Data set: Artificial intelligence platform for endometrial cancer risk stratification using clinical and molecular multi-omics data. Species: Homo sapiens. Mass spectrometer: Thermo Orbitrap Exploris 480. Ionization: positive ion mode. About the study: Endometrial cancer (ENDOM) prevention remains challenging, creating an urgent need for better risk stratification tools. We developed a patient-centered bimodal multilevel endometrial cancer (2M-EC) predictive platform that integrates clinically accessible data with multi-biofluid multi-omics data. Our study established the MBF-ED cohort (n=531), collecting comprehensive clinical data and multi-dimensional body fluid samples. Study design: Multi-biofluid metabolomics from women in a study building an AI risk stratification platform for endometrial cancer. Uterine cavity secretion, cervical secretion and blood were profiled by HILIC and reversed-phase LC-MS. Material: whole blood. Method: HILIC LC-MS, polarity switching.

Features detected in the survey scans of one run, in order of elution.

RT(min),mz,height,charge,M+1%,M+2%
5.27,760.580,5.0e5,-,-,-
5.28,616.369,1.9e6,1,38,-
5.28,584.262,1.7e6,-,-,-
5.28,539.270,1.1e6,2,48,-
5.28,582.246,5.0e5,-,-,-
5.29,160.097,5.0e6,-,-,-
5.29,228.098,1.4e6,-,-,-
5.29,1055.551,1.2e6,1,62,-
5.29,1023.106,9.9e5,1,70,43
5.29,127.050,7.4e5,-,-,-
5.29,107.049,5.3e5,-,-,-
5.29,288.254,5.0e5,-,-,-
5.31,95.049,5.6e6,1,9,-
5.31,137.079,4.9e6,1,5,-
5.31,148.097,4.9e6,-,-,-
5.31,130.086,2.8e6,1,11,-
5.31,124.047,2.1e6,-,-,-
5.31,175.119,1.7e6,-,-,-
5.31,157.097,1.5e6,-,-,-
5.31,301.118,1.1e6,-,-,-
5.31,216.030,7.8e5,-,-,-
5.31,206.081,4.9e5,-,-,-
5.31,557.125,4.5e5,-,-,-
5.32,496.340,6.1e6,1,28,-
5.32,141.066,4.2e6,-,-,-
5.32,524.371,2.2e6,1,29,6
5.32,205.068,1.9e6,-,-,-
5.32,246.145,1.9e6,-,-,-
5.32,758.569,1.8e6,1,61,-
5.32,398.033,1.3e6,-,-,-
5.32,520.340,1.2e6,1,36,-
5.32,522.355,1.2e6,-,-,-
5.32,782.568,1.2e6,1,55,-
5.32,103.054,1.1e6,-,-,-
5.32,217.118,7.9e5,-,-,-
5.32,784.583,7.4e5,1,43,-
5.32,1077.533,6.8e5,-,-,-
5.32,184.085,6.6e5,-,-,-
5.32,182.070,5.7e5,-,-,-
5.32,455.261,5.7e5,-,-,-
5.32,115.050,4.8e5,-,-,-
5.33,121.065,1.8e6,-,-,-
5.33,137.060,1.0e6,-,-,-
5.33,546.353,8.3e5,1,34,-
5.33,806.568,7.1e5,1,49,-
5.33,297.154,5.7e5,-,-,-
5.34,239.106,2.3e6,-,-,-
5.34,186.087,1.5e6,-,-,-
5.34,148.004,1.3e6,-,-,-
5.34,268.127,7.3e5,-,-,-
5.34,107.049,5.0e5,-,-,-
5.35,95.049,5.2e6,-,-,-
5.35,118.065,2.7e6,1,11,-
5.35,204.063,7.3e5,-,-,-
5.35,109.065,5.2e5,-,-,-
5.35,612.338,5.2e5,-,-,-
5.35,366.116,5.1e5,-,-,-
5.35,118.092,5.1e5,-,-,-
5.36,277.062,2.6e6,-,-,-
5.36,523.048,2.2e6,-,-,-
5.36,795.059,1.8e6,1,17,30
5.36,148.047,1.5e6,-,-,-
5.36,172.072,9.8e5,-,-,-
5.36,80.050,7.4e5,-,-,-
5.36,420.015,7.1e5,-,-,-
5.36,200.035,6.8e5,-,-,-
5.36,817.041,5.0e5,-,-,-
5.37,261.088,5.0e6,1,9,4
5.37,87.055,2.4e6,-,-,-
5.37,180.049,1.8e6,-,-,-
5.37,592.369,1.2e6,1,45,-
5.37,226.069,9.0e5,-,-,-
5.37,244.079,8.9e5,-,-,-
5.37,219.027,7.4e5,-,-,-
5.38,843.869,2.1e6,1,20,-
5.38,182.048,1.7e6,-,-,-
5.38,173.092,1.5e6,-,-,-
5.38,307.065,1.5e6,-,-,-
5.38,202.082,1.1e6,-,-,-
5.38,100.076,8.6e5,-,-,-
5.38,323.039,8.4e5,-,-,-
5.38,780.551,6.9e5,-,-,-
5.38,145.097,6.7e5,-,-,-
5.38,391.101,5.7e5,-,-,-
5.38,286.129,4.8e5,-,-,-
5.38,273.019,4.7e5,-,-,-
5.39,230.152,5.8e5,-,-,-
5.40,239.114,2.1e6,-,-,-
5.40,263.074,1.4e6,-,-,-
5.40,174.113,1.3e6,-,-,-
5.40,254.111,1.1e6,-,-,-
5.40,255.096,7.3e5,-,-,-
5.40,323.100,6.6e5,-,-,-
5.40,544.338,5.8e5,-,-,-
5.40,369.175,5.6e5,-,-,-
5.40,534.296,4.9e5,-,-,-
5.40,351.178,4.8e5,-,-,-
5.42,196.094,2.4e6,-,-,-
5.42,258.134,2.3e6,1,12,-
5.42,518.322,2.1e6,1,30,-
5.42,218.093,1.0e6,-,-,-
5.42,200.122,9.8e5,-,-,-
5.42,272.147,9.6e5,-,-,-
5.42,128.107,9.5e5,-,-,-
5.42,186.112,7.1e5,-,-,-
5.42,648.335,6.0e5,-,-,-
5.42,228.135,4.7e5,-,-,-
5.43,85.028,1.9e6,-,-,-
5.43,859.843,1.6e6,1,25,-
5.43,230.139,1.6e6,-,-,-
5.43,227.043,1.5e6,-,-,-
5.43,199.069,1.5e6,-,-,-
5.43,244.112,1.1e6,-,-,-
5.43,245.125,8.9e5,-,-,-
5.43,162.076,8.0e5,-,-,-
5.43,362.151,8.0e5,-,-,-
5.43,232.129,6.5e5,-,-,-
5.43,954.468,6.4e5,-,-,-
5.43,359.124,6.4e5,-,-,-
5.43,227.064,5.8e5,-,-,-
5.43,189.087,4.6e5,-,-,-
5.44,157.061,3.6e6,-,-,-
5.44,277.097,2.0e6,-,-,-
5.44,255.145,1.5e6,-,-,-
5.44,162.113,1.4e6,-,-,-
5.44,111.055,1.2e6,-,-,-
5.44,243.095,1.1e6,-,-,-
5.44,191.103,9.0e5,-,-,-
5.44,299.078,8.1e5,-,-,-
5.44,72.044,6.3e5,-,-,-
5.44,245.150,6.1e5,-,-,-
5.44,98.071,6.0e5,-,-,-
5.44,248.150,5.9e5,-,-,-
5.44,101.071,5.0e5,-,-,-
5.44,144.066,4.9e5,-,-,-
5.44,164.092,4.5e5,-,-,-
5.45,84.081,4.7e6,-,-,-
5.45,226.080,4.6e6,-,-,-
5.45,198.087,4.1e6,-,-,-
5.45,279.084,3.0e6,-,-,-
5.45,84.045,1.5e6,-,-,-
5.45,130.050,1.4e6,-,-,-
5.45,253.109,1.3e6,2,26,-
5.45,180.027,1.2e6,-,-,-
5.45,639.243,1.1e6,-,-,-
5.45,169.058,1.1e6,-,-,-
5.45,305.018,1.0e6,-,-,-
5.45,188.103,9.0e5,-,-,-
5.45,262.202,8.4e5,-,-,-
5.45,316.983,7.7e5,-,-,-
5.45,175.071,6.9e5,-,-,-
5.45,281.107,6.5e5,-,-,-
5.45,142.086,6.2e5,-,-,-
5.45,158.045,5.7e5,-,-,-
5.46,174.033,1.2e6,-,-,-
5.46,242.054,9.6e5,-,-,-
5.46,239.092,7.9e5,-,-,-
5.46,349.008,6.6e5,-,-,-
5.46,463.979,5.9e5,-,-,-
5.46,208.106,5.3e5,-,-,-
5.46,517.986,4.8e5,-,-,-
5.46,74.060,4.7e5,-,-,-
5.47,110.071,2.5e6,-,-,-
5.47,70.065,1.8e6,-,-,-
5.47,146.053,1.4e6,-,-,-
5.47,617.261,9.4e5,-,-,-
5.47,480.213,9.3e5,-,-,-
5.47,205.114,8.0e5,-,-,-
5.47,215.025,5.8e5,-,-,-
5.47,100.112,5.7e5,-,-,-
5.47,626.951,4.7e5,-,-,-
5.48,205.120,5.1e6,-,-,-
5.48,332.957,5.4e5,-,-,-
5.48,226.105,5.3e5,-,-,-
5.49,262.165,3.7e6,1,16,-
5.49,206.054,2.2e6,-,-,-
5.49,222.028,8.4e5,-,-,-
5.49,171.149,6.1e5,-,-,-
5.49,185.960,5.3e5,-,-,-
5.50,169.986,1.9e6,-,-,-
5.50,102.091,9.0e5,-,-,-
5.50,100.112,7.4e5,-,-,-
5.51,407.239,6.1e6,1,19,-
5.51,144.102,4.5e6,-,-,-
5.51,601.265,3.6e6,1,35,-
5.51,240.096,9.9e5,-,-,-
5.53,623.247,5.6e5,-,-,-
5.54,277.090,1.6e6,-,-,-
5.54,505.210,6.9e5,-,-,-
5.56,247.093,2.8e6,-,-,-
5.57,176.128,1.7e6,-,-,-
5.57,488.319,1.3e6,1,25,-
5.57,117.068,1.2e6,-,-,-
5.57,213.098,6.6e5,-,-,-
5.57,98.060,4.6e5,-,-,-
5.58,184.133,2.1e6,-,-,-
5.59,182.056,9.1e5,-,-,-
5.59,174.124,7.2e5,-,-,-
5.59,158.092,5.7e5,-,-,-
5.59,520.340,4.9e5,-,-,-
5.60,160.097,1.3e6,-,-,-
5.60,276.090,5.0e5,-,-,-
5.60,159.076,4.6e5,-,-,-
5.61,312.111,1.5e6,1,17,-
5.61,128.071,1.4e6,-,-,-
5.61,294.101,6.5e5,-,-,-
5.61,169.036,5.3e5,-,-,-
5.63,175.108,1.6e6,-,-,-
5.63,114.066,1.3e6,-,-,-
5.63,202.082,8.6e5,-,-,-
5.63,225.098,6.0e5,-,-,-
5.64,72.081,5.6e6,-,-,-
5.64,188.128,3.1e6,1,9,-
5.64,95.060,2.4e6,-,-,-
5.64,212.999,1.8e6,-,-,-
5.64,126.022,1.6e6,-,-,-
5.64,158.081,1.1e6,-,-,-
5.64,334.093,8.6e5,1,24,-
5.64,524.371,5.2e5,1,33,-
5.65,403.010,1.1e6,-,-,-
5.65,418.984,6.9e5,-,-,-
5.66,333.144,4.1e6,1,19,-
5.66,226.119,1.0e6,-,-,-
5.66,362.151,8.9e5,1,22,-
5.68,137.071,3.8e6,1,8,-
5.68,174.113,2.8e6,1,6,-
5.68,71.069,2.6e6,-,-,-
5.68,186.112,1.9e6,1,13,-
5.68,215.139,7.6e5,-,-,-
5.68,465.189,6.7e5,1,43,-
5.68,282.120,5.9e5,-,-,-
5.68,138.055,5.4e5,-,-,-
5.69,104.071,3.3e6,-,-,-
5.69,106.086,2.9e6,1,8,-
5.69,109.063,2.0e6,1,7,-
5.69,107.060,1.8e6,1,9,-
5.69,128.071,1.5e6,-,-,-
5.69,125.084,1.2e6,-,-,-
5.69,82.053,8.2e5,-,-,-
5.70,110.071,2.7e6,1,6,6
5.70,208.170,1.6e6,-,-,-
5.70,97.076,1.6e6,-,-,-
5.70,216.123,8.6e5,-,-,-
5.70,88.076,7.7e5,-,-,-
5.70,220.118,5.2e5,-,-,-
5.70,80.050,5.0e5,-,-,-
5.71,156.077,6.0e6,1,7,-
5.71,291.107,1.9e6,1,11,-
5.71,266.056,8.5e5,-,-,-
5.71,173.092,6.0e5,-,-,-
5.71,114.091,5.2e5,-,-,-
5.73,280.139,4.8e6,1,14,3
5.73,277.090,4.8e6,1,10,4
5.73,262.129,3.9e6,1,12,-
5.73,302.121,3.7e6,1,12,-
5.73,83.060,3.4e6,-,-,-
5.73,144.102,8.8e5,-,-,-
5.73,242.054,5.5e5,-,-,-
5.73,147.047,5.1e5,-,-,-
5.73,288.254,4.8e5,-,-,-
5.73,390.166,4.7e5,-,-,-
5.73,340.111,4.6e5,-,-,-
5.73,124.093,4.5e5,-,-,-
5.74,318.095,2.0e6,1,14,-
5.74,307.080,1.8e6,1,12,-
5.74,366.116,8.7e5,-,-,-
5.74,244.118,8.2e5,-,-,-
5.74,111.055,7.5e5,-,-,-
5.74,695.882,7.0e5,2,96,-
5.74,414.300,7.0e5,1,31,-
5.74,175.119,6.0e5,-,-,-
5.74,782.569,5.4e5,-,-,-
5.74,497.343,4.5e5,-,-,-
5.75,129.066,4.3e6,1,6,-
5.75,104.071,3.8e6,1,5,-
5.75,382.090,9.0e5,-,-,-
5.75,127.050,7.3e5,-,-,-
5.75,246.091,5.6e5,-,-,-
5.75,178.059,4.7e5,-,-,-
5.76,293.064,5.4e6,1,10,7
5.76,479.150,4.2e6,1,20,-
5.76,252.078,3.1e6,-,-,-
5.76,457.168,3.0e6,1,21,-
5.76,344.134,1.3e6,1,17,-
5.76,169.134,1.1e6,-,-,-
5.76,519.224,8.6e5,1,32,-
5.76,157.097,7.5e5,-,-,-
5.76,102.091,4.8e5,-,-,-
5.77,186.106,5.4e6,1,10,5
5.77,253.109,2.5e6,2,26,-
5.77,254.108,1.7e6,2,32,-
5.77,184.090,1.4e6,1,9,7
5.77,436.051,6.6e5,-,-,-
5.77,224.062,6.1e5,-,-,-
5.77,229.088,5.5e5,-,-,-
5.77,408.056,5.4e5,-,-,-
5.77,74.097,5.0e5,-,-,-
5.77,392.061,4.9e5,-,-,-
5.77,164.988,4.8e5,-,-,-
5.77,127.032,4.5e5,-,-,-
5.78,98.071,2.0e6,-,-,-
5.78,306.008,6.7e5,-,-,-
5.79,148.043,1.8e6,1,5,-
5.79,94.930,1.4e6,-,-,-
5.79,147.022,4.9e5,-,-,-
5.79,254.161,4.5e5,-,-,-
5.80,200.068,6.3e5,-,-,-
5.82,236.149,1.5e6,1,9,-
5.82,274.106,1.4e6,-,-,-
5.84,151.144,3.9e6,1,7,-
5.84,181.037,1.7e6,1,8,7
5.84,214.130,1.2e6,-,-,-
5.84,112.896,1.2e6,-,-,-
5.84,282.904,5.4e5,-,-,-
5.85,245.107,8.3e5,-,-,-
5.87,96.928,3.1e6,-,-,-
5.87,298.814,4.5e5,-,-,-
5.88,160.901,2.1e6,-,-,-
5.88,456.696,4.6e5,-,-,-
5.89,452.699,4.4e6,1,5,51
5.89,590.612,2.2e6,1,55,-
5.89,508.666,2.1e6,-,-,-
5.89,114.032,1.9e6,-,-,-
5.89,505.210,1.2e6,1,30,56
5.89,646.578,5.7e5,-,-,-
5.89,730.522,4.9e5,-,-,-
5.90,372.752,1.8e6,-,-,-
5.90,396.790,5.2e5,-,-,-
5.91,405.902,1.4e6,-,-,-
5.91,688.588,1.2e6,-,-,-
5.91,367.946,1.2e6,-,-,-
5.91,201.934,6.7e5,-,-,-
5.92,370.754,4.2e6,-,-,-
5.92,592.610,1.8e6,1,15,23
5.92,510.664,1.1e6,-,-,-
5.92,728.523,6.0e5,-,-,-
5.92,826.501,5.3e5,-,-,-
5.92,648.577,5.0e5,-,-,-
5.92,481.814,4.5e5,-,-,-
5.94,550.676,2.9e6,1,16,60
5.94,261.945,1.7e6,-,-,-
5.94,321.018,9.1e5,-,-,-
5.94,443.858,7.0e5,-,-,-
5.94,796.526,6.3e5,-,-,-
5.94,744.555,5.3e5,-,-,-
5.94,828.499,4.9e5,-,-,-
5.94,820.524,4.7e5,1,58,-
5.95,468.731,2.6e6,-,-,-
5.95,316.785,2.5e6,-,-,-
5.95,606.643,1.5e6,-,-,-
5.95,608.641,8.6e5,-,-,-
5.95,804.597,6.6e5,-,-,-
5.96,534.296,2.0e6,1,32,-
5.96,470.729,1.3e6,-,-,-
5.96,706.619,8.7e5,-,-,-
5.96,558.296,7.1e5,-,-,-
5.96,562.327,6.0e5,-,-,-
5.96,304.300,5.3e5,-,-,-
5.96,844.528,5.1e5,-,-,-
5.96,718.607,4.9e5,-,-,-
5.96,689.587,4.7e5,-,-,-
5.96,184.073,4.6e5,-,-,-
5.97,227.950,2.6e6,-,-,-
5.97,690.588,9.7e5,-,-,-
5.97,886.540,9.4e5,-,-,-
5.97,802.597,7.9e5,-,-,-
5.97,325.926,6.3e5,-,-,-
5.97,652.650,5.7e5,-,-,-
5.97,982.520,5.6e5,-,-,-
5.97,179.982,5.4e5,-,-,-
5.97,808.633,4.6e5,-,-,-
5.98,566.708,4.0e6,-,-,-
5.98,156.042,3.4e6,-,-,-
5.98,568.706,2.4e6,-,-,-
5.98,191.982,9.2e5,-,-,-
5.98,786.565,9.0e5,1,50,91
5.98,750.629,8.4e5,-,-,-
5.98,699.637,7.1e5,-,-,-
5.98,570.705,6.7e5,-,-,-
5.98,267.111,6.3e5,-,-,-
5.98,1000.554,5.5e5,-,-,-
5.98,697.642,5.5e5,-,-,-
5.98,669.619,5.1e5,-,-,-
5.98,554.674,4.8e5,-,-,-
5.99,510.741,5.1e6,-,-,-
5.99,330.819,4.3e6,-,-,-
5.99,414.762,3.1e6,-,-,-
5.99,746.630,2.9e6,1,55,94
5.99,512.740,2.8e6,-,-,-
5.99,762.661,2.7e6,-,-,-
5.99,648.654,2.6e6,1,35,74
5.99,666.684,1.8e6,-,-,-
5.99,176.885,1.7e6,-,-,-
5.99,726.663,1.3e6,-,-,-
5.99,704.620,1.1e6,-,-,-
5.99,984.518,1.0e6,-,-,-
5.99,884.543,9.5e5,-,-,-
5.99,766.660,9.3e5,-,-,-
5.99,902.570,7.5e5,-,-,-
5.99,998.551,7.4e5,-,-,-
